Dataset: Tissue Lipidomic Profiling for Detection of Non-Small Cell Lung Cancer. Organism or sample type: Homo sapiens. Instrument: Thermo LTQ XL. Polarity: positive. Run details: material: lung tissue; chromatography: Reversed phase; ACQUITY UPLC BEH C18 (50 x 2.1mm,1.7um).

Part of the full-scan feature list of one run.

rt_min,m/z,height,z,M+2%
15.24,889.7244,9.3e5,1,-
15.24,990.8476,8.1e5,1,-
15.24,102.7528,7.2e5,-,-
15.24,1102.8631,7.0e5,-,-
15.26,1026.8321,1.1e7,1,23
15.26,752.7485,2.1e6,1,-
15.26,963.8129,1.6e6,-,-
15.26,811.6776,1.1e6,1,-
15.26,103.0804,9.3e5,-,-
15.28,917.6982,1.1e7,1,-
15.28,964.8333,3.2e6,1,-
15.28,936.7986,2.5e6,-,-
15.28,926.7981,2.3e6,-,-
15.28,995.7437,8.0e5,1,-
15.28,103.1924,7.9e5,-,-
15.30,953.7555,5.0e6,1,-
15.30,953.2725,4.0e6,1,-
15.30,979.7702,1.8e6,1,-
15.30,1142.3666,1.7e6,1,107
15.30,952.2720,1.4e6,-,-
15.30,102.5283,1.1e6,-,-
15.30,445.1197,9.6e5,-,-
15.30,664.6019,8.7e5,-,-
15.30,920.7050,8.1e5,-,-
15.30,773.6619,7.0e5,-,-
15.32,768.7071,4.9e6,1,21
15.32,799.6778,3.2e6,1,21
15.32,815.6525,1.4e6,-,-
15.34,867.6825,1.1e7,1,20
15.34,825.6936,8.5e6,1,17
15.34,841.6671,2.9e6,1,-
15.34,547.4721,1.7e6,-,-
15.34,1152.9002,1.5e6,1,-
15.34,1135.8746,1.4e6,1,-
15.34,722.6443,7.1e5,-,-
15.36,888.8004,3.0e6,1,-
15.36,1049.8974,2.7e6,1,-
15.36,1075.9130,2.5e6,1,32
15.36,549.4878,2.4e6,1,-
15.36,573.4870,2.3e6,1,-
15.36,523.4723,7.8e5,-,-
15.36,764.5728,7.2e5,-,-
15.38,914.8140,6.3e6,1,20
15.38,940.8331,5.4e6,1,-
15.38,100.4144,1.9e6,-,-
15.38,218.1894,1.9e6,-,-
15.38,224.6931,1.7e6,-,-
15.38,224.9440,9.8e5,-,-
15.40,1002.8325,1.1e7,1,28
15.40,575.5031,7.4e6,1,-
15.40,913.7971,6.5e6,-,-
15.40,100.0868,5.3e6,-,-
15.40,855.7434,5.0e6,1,32
15.40,939.8119,4.9e6,-,-
15.40,881.7606,2.8e6,1,-
15.40,1023.8831,1.6e6,-,-
15.40,100.0848,1.4e6,-,-
15.40,997.8662,1.3e6,1,-
15.40,218.4402,1.2e6,-,-
15.40,100.1982,1.1e6,-,-
15.40,100.5259,1.0e6,-,-
15.40,872.0574,9.9e5,-,-
15.40,144.9821,9.4e5,-,-
15.42,161.1324,1.1e6,-,-
15.42,105.5323,8.6e5,-,-
15.44,1136.9065,2.6e6,1,29
15.44,695.5731,2.0e6,1,-
15.44,102.8656,1.6e6,-,-
15.44,445.1200,9.5e5,-,-
15.46,627.5343,5.1e6,1,-
15.46,782.7227,3.9e6,1,-
15.46,989.7831,3.5e6,2,-
15.46,910.7842,3.0e6,-,-
15.46,901.7288,1.4e6,-,-
15.46,629.5493,1.3e6,-,-
15.46,734.7370,9.6e5,1,-
15.48,808.7384,8.4e6,-,-
15.48,1110.8903,1.5e6,1,-
15.48,105.6443,7.3e5,-,-
15.49,953.7559,7.2e6,1,-
15.49,969.7298,3.4e6,1,-
15.49,1052.8501,2.0e6,1,-
15.49,1048.9102,1.6e6,-,-
15.49,1070.8925,1.3e6,-,-
15.49,995.7449,9.1e5,-,-
15.49,105.5326,8.2e5,-,-
15.51,955.7710,1.1e7,1,22
15.51,865.7251,5.7e6,1,21
15.51,971.7446,4.2e6,1,28
15.51,1054.8631,2.8e6,1,31
15.51,881.6988,1.9e6,1,26
15.51,422.3030,1.7e6,1,-
15.51,964.8228,1.6e6,1,-
15.51,990.8363,1.5e6,1,-
15.51,105.6451,1.5e6,-,-
15.51,855.6832,1.1e6,1,-
15.51,992.8600,1.1e6,1,-
15.51,721.5066,9.8e5,-,-
15.51,105.7564,9.2e5,-,-
15.51,787.6779,8.4e5,1,-
